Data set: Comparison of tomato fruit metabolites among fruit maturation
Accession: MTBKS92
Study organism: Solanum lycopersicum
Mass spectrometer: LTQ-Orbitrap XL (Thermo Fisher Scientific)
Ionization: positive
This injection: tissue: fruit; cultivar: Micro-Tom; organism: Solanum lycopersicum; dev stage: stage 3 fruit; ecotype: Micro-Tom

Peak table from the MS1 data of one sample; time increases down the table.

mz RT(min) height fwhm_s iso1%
1035.665 25.35 1.3e5 9 -
189.709 25.35 1.3e5 17 -
577.917 25.35 1.3e5 16 126
1043.570 25.35 1.3e5 7 -
745.854 25.35 1.3e5 9 91
189.769 25.35 1.2e5 20 -
189.705 25.35 1.2e5 19 -
680.030 25.35 1.2e5 16 -
968.532 25.35 1.2e5 12 -
346.955 25.35 1.1e5 13 -
579.357 25.35 9.8e4 5 -
307.102 25.35 9.4e4 13 -
577.926 25.35 9.2e4 17 154
1035.426 25.35 8.7e4 18 -
580.025 25.35 8.5e4 19 -
312.129 25.35 7.9e4 19 -
189.693 25.35 7.3e4 19 -
335.704 25.35 6.6e4 13 -
114.289 25.35 6.2e4 23 -
421.134 25.37 3.4e5 11 -
1035.594 25.37 3.2e5 24 47
327.340 25.37 2.9e5 7 -
289.092 25.37 2.8e5 18 20
1058.048 25.37 2.8e5 6 73
578.191 25.37 2.6e5 10 -
578.068 25.37 2.4e5 7 57
583.801 25.37 2.4e5 11 -
131.574 25.37 2.2e5 23 -
144.852 25.37 2.1e5 18 -
277.092 25.37 2.1e5 7 -
223.060 25.37 2.0e5 14 -
189.745 25.37 1.9e5 18 -
198.877 25.37 1.8e5 14 -
578.162 25.37 1.8e5 7 125
901.479 25.37 1.6e5 7 -
189.721 25.37 1.6e5 17 -
581.648 25.37 1.5e5 14 -
189.757 25.37 1.5e5 23 -
578.176 25.37 1.3e5 13 133
526.767 25.37 1.3e5 24 69
598.807 25.37 1.3e5 10 -
189.774 25.37 1.3e5 17 -
1034.330 25.37 1.2e5 9 210
636.020 25.37 1.2e5 17 119
472.244 25.37 1.2e5 18 -
189.701 25.37 1.2e5 16 -
1100.078 25.37 1.2e5 12 -
456.940 25.37 1.2e5 7 -
353.180 25.37 1.1e5 24 -
575.189 25.37 1.1e5 20 -
198.114 25.37 1.1e5 7 -
198.119 25.37 1.0e5 24 -
198.889 25.37 1.0e5 23 -
579.487 25.37 9.9e4 9 -
1035.706 25.37 9.9e4 9 -
189.778 25.37 9.9e4 18 -
414.326 25.37 9.6e4 10 -
719.357 25.37 9.5e4 14 -
189.689 25.37 9.2e4 16 -
204.087 25.37 8.9e4 17 -
1034.844 25.37 8.9e4 7 -
577.951 25.37 8.7e4 16 163
579.508 25.37 8.7e4 10 -
198.871 25.37 7.6e4 17 -
313.113 25.37 7.4e4 17 -
307.991 25.37 7.2e4 11 -
439.144 25.37 6.8e4 17 -
198.863 25.37 6.8e4 11 -
189.786 25.37 6.2e4 22 -
198.800 25.37 5.9e4 23 -
355.160 25.39 2.6e5 18 -
271.081 25.39 2.3e5 12 -
578.083 25.39 2.2e5 10 63
578.107 25.39 2.0e5 10 60
578.154 25.39 1.8e5 17 114
578.015 25.39 1.5e5 18 -
578.093 25.39 1.3e5 17 76
577.934 25.39 1.3e5 10 -
198.116 25.39 1.3e5 13 -
415.320 25.39 1.2e5 12 -
725.453 25.39 1.2e5 13 -
1035.683 25.39 1.0e5 11 -
527.518 25.39 1.0e5 17 -
589.198 25.39 1.0e5 11 -
1035.655 25.39 8.9e4 10 -
1070.077 25.41 3.4e5 10 -
539.301 25.41 2.8e5 29 -
577.997 25.41 2.2e5 10 132
118.731 25.41 1.6e5 11 -
189.765 25.41 1.5e5 20 -
1034.779 25.41 1.3e5 9 -
577.986 25.41 1.1e5 11 -
905.504 25.41 1.1e5 7 -
325.101 25.41 1.1e5 17 -
189.697 25.41 9.8e4 18 -
1093.075 25.41 9.5e4 16 -
1043.067 25.41 8.8e4 12 -
217.071 25.41 8.3e4 23 -
560.389 25.41 8.0e4 14 -
1026.871 25.41 8.0e4 18 -
